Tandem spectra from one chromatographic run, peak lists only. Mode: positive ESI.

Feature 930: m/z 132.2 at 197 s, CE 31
(86.2,1.00)

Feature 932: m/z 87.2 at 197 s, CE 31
(69.1,1.00)

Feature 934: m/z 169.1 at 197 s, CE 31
(141.2,0.04) (150.1,0.70) (151.1,1.00)

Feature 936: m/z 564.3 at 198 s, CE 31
(547.2,1.00)

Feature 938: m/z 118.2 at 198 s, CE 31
(72.1,1.00)

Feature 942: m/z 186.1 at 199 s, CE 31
(110.1,0.89) (111.1,0.09) (123.1,0.22) (126.2,0.08) (139.2,0.15) (140.1,0.10) (141.2,0.07) (143.1,0.09) (149.2,0.09) (150.2,0.06) (151.2,0.12) (154.1,0.06) (157.0,0.22) (158.2,0.06) (167.1,0.94) (168.2,0.45) (169.0,1.00) (170.1,0.15)

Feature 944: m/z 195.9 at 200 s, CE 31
(163.9,1.00) (177.1,0.06) (178.1,0.05)

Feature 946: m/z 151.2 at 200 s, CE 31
(107.2,0.06) (123.1,1.00) (124.2,0.28)

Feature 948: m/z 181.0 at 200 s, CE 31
(133.2,0.62) (134.1,1.00) (135.1,0.27) (149.0,0.46) (152.1,0.05) (162.1,0.09) (163.1,0.21) (164.1,0.05)

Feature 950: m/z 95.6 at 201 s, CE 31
(63.2,0.07) (67.1,1.00) (68.2,0.20) (95.3,0.08)

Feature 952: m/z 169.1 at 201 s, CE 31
(137.0,0.05) (141.2,0.06) (150.2,0.75) (151.1,1.00)

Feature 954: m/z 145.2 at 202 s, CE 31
(85.1,1.00) (86.1,0.06) (99.2,0.12) (103.2,0.06) (127.1,0.80)

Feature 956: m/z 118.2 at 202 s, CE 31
(72.1,1.00)

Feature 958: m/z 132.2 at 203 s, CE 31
(86.1,1.00)

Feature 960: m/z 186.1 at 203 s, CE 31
(110.2,0.56) (111.1,0.07) (123.2,0.22) (126.2,0.09) (139.2,0.15) (140.1,0.10) (141.1,0.06) (143.1,0.06) (149.2,0.06) (151.2,0.10) (153.2,0.07) (154.1,0.07) (157.2,0.12) (158.2,0.06) (167.1,0.84) (168.2,0.50) (169.0,1.00) (170.0,0.17)

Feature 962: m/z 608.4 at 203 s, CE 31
(591.2,1.00)

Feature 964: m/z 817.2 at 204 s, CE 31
(319.2,0.53) (330.3,0.18) (387.2,0.47) (447.2,0.23) (583.3,0.64) (584.3,0.18) (594.1,0.17) (649.2,0.17) (658.0,0.17) (672.2,0.13) (696.3,0.20) (701.3,0.10) (731.8,0.14) (750.2,0.15) (758.6,1.00) (759.6,0.29) (799.3,0.26) (800.2,0.36)

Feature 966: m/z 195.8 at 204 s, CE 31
(163.9,1.00) (177.1,0.06) (178.1,0.08)

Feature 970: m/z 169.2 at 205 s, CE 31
(137.0,0.05) (141.2,0.07) (150.2,0.68) (151.1,1.00)

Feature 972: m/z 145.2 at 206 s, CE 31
(85.1,1.00) (86.1,0.07) (98.2,0.05) (99.1,0.14) (101.0,0.04) (103.1,0.05) (126.3,0.06) (127.1,0.89)

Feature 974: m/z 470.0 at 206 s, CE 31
(396.1,1.00) (397.2,0.22) (423.0,0.19) (425.2,0.05) (451.2,0.11) (452.2,0.23) (453.1,0.06)

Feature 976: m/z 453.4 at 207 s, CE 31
(209.2,0.12) (210.2,0.05) (226.2,0.06) (336.2,0.07) (435.3,1.00) (436.4,0.36)

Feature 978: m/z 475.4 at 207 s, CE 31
(365.3,0.03) (431.5,0.05) (457.4,0.64) (458.4,0.15) (475.4,1.00)

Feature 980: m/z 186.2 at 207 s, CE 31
(110.1,0.61) (111.1,0.09) (123.1,0.16) (126.1,0.08) (130.2,0.19) (139.1,0.12) (140.1,0.12) (141.1,0.09) (143.1,0.08) (149.1,0.08) (151.1,0.11) (155.1,0.08) (157.1,0.18) (158.1,0.11) (167.1,1.00) (168.3,0.46) (169.0,0.81) (170.0,0.15)

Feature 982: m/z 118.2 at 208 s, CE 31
(72.1,1.00)

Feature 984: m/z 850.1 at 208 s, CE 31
(631.7,0.25) (723.7,0.21) (742.8,0.20) (752.1,0.80) (752.9,0.16) (773.4,0.13) (775.9,0.47) (779.0,0.14) (779.8,0.17) (784.4,0.15) (785.3,1.00) (786.5,0.19) (806.0,0.13) (809.4,0.25) (832.1,0.46) (832.9,0.15) (834.1,0.13) (837.7,0.22)

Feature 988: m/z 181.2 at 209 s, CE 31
(133.2,0.50) (134.1,1.00) (135.1,0.40) (136.1,0.06)

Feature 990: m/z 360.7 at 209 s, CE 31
(297.3,0.18) (298.3,0.09) (300.3,0.09) (301.1,0.09) (307.0,0.11) (312.1,0.50) (313.2,1.00) (314.3,0.87) (315.3,0.11) (316.2,0.17) (317.2,0.34) (332.2,0.09) (340.4,0.12) (341.2,0.36) (342.2,0.37) (343.2,0.35) (351.6,0.12) (360.3,0.14)

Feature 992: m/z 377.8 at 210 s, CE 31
(134.2,0.18) (135.2,0.24) (151.1,0.25) (242.0,0.20) (267.4,0.18) (268.4,0.18) (269.3,0.26) (312.4,0.22) (331.3,0.40) (332.2,0.51) (333.2,0.87) (334.1,0.59) (349.1,0.38) (350.2,0.18) (359.2,0.21) (360.3,1.00) (361.2,0.30) (368.9,0.48)

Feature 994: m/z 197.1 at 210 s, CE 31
(124.0,1.00) (135.3,0.04) (163.1,0.10) (164.2,0.07) (166.2,0.04) (168.2,0.06) (170.1,0.04) (178.2,0.13) (179.2,0.19) (180.2,0.17)

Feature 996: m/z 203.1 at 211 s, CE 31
(121.2,0.05) (126.0,0.06) (143.9,0.04) (156.1,0.26) (158.3,0.16) (159.2,1.00) (160.1,0.06) (170.1,0.07) (174.5,0.09) (184.3,0.22) (185.1,0.32) (186.3,0.06)

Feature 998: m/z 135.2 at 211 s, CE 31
(73.2,0.04) (89.1,1.00) (107.2,0.08) (117.1,0.05) (135.2,0.13)

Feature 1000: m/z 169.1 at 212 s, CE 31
(123.2,0.04) (137.1,0.05) (141.2,0.07) (150.2,0.77) (151.1,1.00)

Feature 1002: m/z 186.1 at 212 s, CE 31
(110.1,0.71) (111.2,0.14) (123.2,0.14) (126.1,0.07) (129.1,0.06) (139.1,0.16) (140.1,0.09) (141.1,0.06) (143.2,0.06) (149.2,0.07) (151.0,0.07) (153.0,0.08) (157.1,0.23) (158.1,0.08) (167.1,1.00) (168.3,0.43) (169.1,0.65) (170.0,0.09)

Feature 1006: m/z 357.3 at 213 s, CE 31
(340.2,0.94) (348.6,1.00)

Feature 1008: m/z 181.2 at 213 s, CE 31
(132.3,0.04) (133.2,0.60) (134.1,1.00) (135.1,0.24) (149.0,0.19) (162.0,0.04)

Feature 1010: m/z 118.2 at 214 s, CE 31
(72.2,1.00)

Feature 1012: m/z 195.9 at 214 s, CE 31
(163.3,0.15) (164.0,1.00) (177.1,0.08) (178.1,0.08)

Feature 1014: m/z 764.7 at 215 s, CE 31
(304.7,0.15) (354.4,0.10) (452.4,0.18) (595.5,0.16) (608.4,1.00) (609.3,0.24) (645.0,0.33) (678.1,0.21) (679.1,0.08) (685.1,0.59) (701.5,0.23) (707.4,0.18) (708.8,0.85) (718.0,0.39) (718.7,0.11) (727.8,0.10) (737.0,0.15) (750.1,0.17)

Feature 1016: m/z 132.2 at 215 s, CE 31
(86.1,1.00)

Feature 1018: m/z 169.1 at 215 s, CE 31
(123.2,0.04) (137.0,0.08) (141.1,0.09) (150.1,0.79) (151.1,1.00)

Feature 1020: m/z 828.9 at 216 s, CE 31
(647.5,0.07) (687.9,0.04) (695.4,0.04) (707.9,0.20) (712.4,0.16) (713.3,0.05) (753.1,0.38) (779.4,0.09) (781.4,0.60) (798.5,0.11) (803.2,1.00) (810.8,0.08) (812.4,0.31)

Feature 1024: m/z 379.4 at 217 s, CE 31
(362.2,0.68) (370.6,1.00)

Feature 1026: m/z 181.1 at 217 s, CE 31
(133.2,0.62) (134.2,1.00) (135.1,0.23) (149.1,0.27) (162.0,0.04) (163.0,0.07)

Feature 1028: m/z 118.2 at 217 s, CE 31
(72.1,1.00)

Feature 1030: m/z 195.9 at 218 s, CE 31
(163.9,1.00) (177.1,0.06) (178.1,0.05)

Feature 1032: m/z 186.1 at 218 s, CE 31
(110.1,0.58) (111.1,0.07) (123.1,0.20) (126.1,0.07) (139.1,0.13) (140.1,0.17) (141.1,0.06) (143.0,0.07) (149.2,0.07) (151.1,0.11) (153.0,0.06) (154.0,0.09) (157.1,0.16) (158.1,0.07) (167.1,0.72) (168.3,0.47) (169.0,1.00) (170.0,0.11)

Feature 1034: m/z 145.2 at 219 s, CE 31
(85.1,1.00) (86.2,0.07) (98.2,0.06) (99.1,0.10) (101.0,0.06) (103.2,0.05) (126.0,0.04) (127.1,0.88)

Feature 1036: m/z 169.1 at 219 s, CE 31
(123.1,0.05) (136.9,0.08) (141.1,0.11) (150.1,0.68) (151.1,1.00)

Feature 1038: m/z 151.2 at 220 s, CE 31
(93.1,0.07) (107.1,1.00) (109.1,0.18) (122.1,0.06) (123.1,0.77) (124.1,0.09) (131.1,0.11) (132.1,0.20) (133.1,0.20)

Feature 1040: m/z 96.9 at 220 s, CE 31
(55.2,0.52) (69.1,0.69) (79.1,1.00) (97.2,0.05)

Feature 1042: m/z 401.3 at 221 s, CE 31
(384.2,1.00) (392.7,0.97)

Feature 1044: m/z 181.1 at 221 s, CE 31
(133.2,0.58) (134.1,1.00) (135.2,0.20) (149.0,0.33) (162.1,0.05) (163.1,0.08)

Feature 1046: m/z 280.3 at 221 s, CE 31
(207.2,0.06) (219.2,0.05) (234.2,1.00) (235.2,0.16) (236.2,0.07)

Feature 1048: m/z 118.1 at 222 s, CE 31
(72.1,1.00)

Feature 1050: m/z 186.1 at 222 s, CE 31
(110.1,0.54) (111.1,0.08) (123.1,0.17) (126.2,0.07) (139.1,0.14) (140.1,0.12) (141.1,0.42) (142.1,0.37) (143.1,0.12) (149.1,0.07) (151.0,0.12) (154.1,0.08) (157.2,0.17) (158.1,0.06) (167.1,0.85) (168.3,0.51) (169.1,1.00) (170.0,0.13)

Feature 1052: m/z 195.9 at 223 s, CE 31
(163.9,1.00) (177.1,0.06) (178.1,0.07)

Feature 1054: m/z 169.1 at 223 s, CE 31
(123.2,0.06) (137.0,0.12) (141.1,0.12) (150.2,0.95) (151.1,1.00)

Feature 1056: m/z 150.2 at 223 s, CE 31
(122.2,0.10) (123.2,0.05) (130.2,0.11) (131.1,0.68) (132.1,1.00) (133.1,0.15) (150.1,0.22)

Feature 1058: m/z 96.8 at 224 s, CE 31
(54.9,0.28) (69.1,1.00) (79.4,0.61)

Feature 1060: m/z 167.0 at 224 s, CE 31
(107.2,0.17) (109.1,0.05) (111.2,0.05) (120.1,1.00) (121.1,0.32) (123.1,0.09) (124.2,0.04) (125.2,0.09) (134.0,0.05) (135.0,0.62) (138.1,0.28) (139.2,0.23) (148.2,0.17) (149.1,0.82) (150.1,0.52)

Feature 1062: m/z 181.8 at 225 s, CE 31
(133.2,0.48) (134.2,1.00) (135.1,0.38) (136.2,0.04) (149.0,0.09) (163.1,0.05) (164.1,0.05)

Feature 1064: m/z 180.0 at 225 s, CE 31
(59.1,0.06) (119.1,0.13) (121.1,0.20) (132.1,0.09) (133.1,0.33) (134.1,0.27) (135.2,0.06) (151.1,0.06) (152.1,0.06) (161.1,1.00) (162.2,0.25) (163.1,0.79)

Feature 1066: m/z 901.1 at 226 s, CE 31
(649.2,0.17) (650.0,0.17) (691.7,0.17) (699.9,0.29) (717.7,0.20) (718.5,0.22) (726.6,0.58) (735.6,0.27) (783.2,0.21) (791.8,0.17) (792.6,0.28) (848.7,0.18) (859.7,0.25) (860.4,0.24) (863.6,1.00) (867.2,0.20) (870.0,0.21) (886.3,0.18)

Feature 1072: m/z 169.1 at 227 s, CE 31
(123.2,0.05) (137.0,0.12) (141.1,0.12) (150.1,0.86) (151.1,1.00)

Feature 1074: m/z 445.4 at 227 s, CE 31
(251.7,0.07) (273.6,0.06) (295.6,0.06) (392.9,0.04) (428.3,1.00) (436.7,0.51)

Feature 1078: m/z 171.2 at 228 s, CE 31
(72.1,0.13) (89.1,1.00)

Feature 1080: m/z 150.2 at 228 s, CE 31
(107.1,0.11) (121.1,0.18) (122.2,0.21) (123.1,0.84) (130.1,0.16) (131.1,0.92) (132.1,1.00) (133.2,0.27) (150.1,0.22)

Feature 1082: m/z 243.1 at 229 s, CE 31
(172.1,1.00) (173.1,0.12) (198.1,0.71) (199.4,0.15) (200.1,0.83) (201.1,0.08) (216.1,0.13) (225.9,0.30) (243.1,0.14)

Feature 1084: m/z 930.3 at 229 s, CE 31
(374.1,0.69) (375.2,0.13) (455.1,0.16) (461.1,0.12) (473.2,1.00) (474.1,0.15) (542.1,0.28) (560.2,0.84) (561.3,0.21) (790.3,0.12) (811.8,0.29) (812.5,0.14) (836.5,0.12) (864.4,0.97) (865.2,0.12) (869.0,0.76) (911.6,0.34) (912.5,0.19)

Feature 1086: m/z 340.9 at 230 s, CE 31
(127.2,0.06) (156.2,0.05) (171.2,1.00) (310.2,0.11)

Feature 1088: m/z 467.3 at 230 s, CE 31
(221.2,0.04) (229.5,0.07) (251.6,0.09) (273.5,0.11) (295.4,0.07) (317.4,0.06) (414.8,0.07) (436.9,0.05) (450.2,1.00) (458.7,0.26)

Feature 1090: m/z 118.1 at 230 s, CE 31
(72.1,1.00)

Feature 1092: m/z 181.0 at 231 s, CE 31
(133.2,0.59) (134.2,1.00) (135.1,0.21) (149.0,0.16) (162.0,0.05) (163.1,0.08)

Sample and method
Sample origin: Rattus norvegicus
Instrument: Thermo Q Exactive Orbitrap
Sample: method: positive mode, reversed phase C18-PFP; material: brain tissue; chromatography: Reversed phase; ACE Excel 2 C18-PFP (100 x 2.1mm, 2um)
Study: Cocaine administration and withdrawal
Accession: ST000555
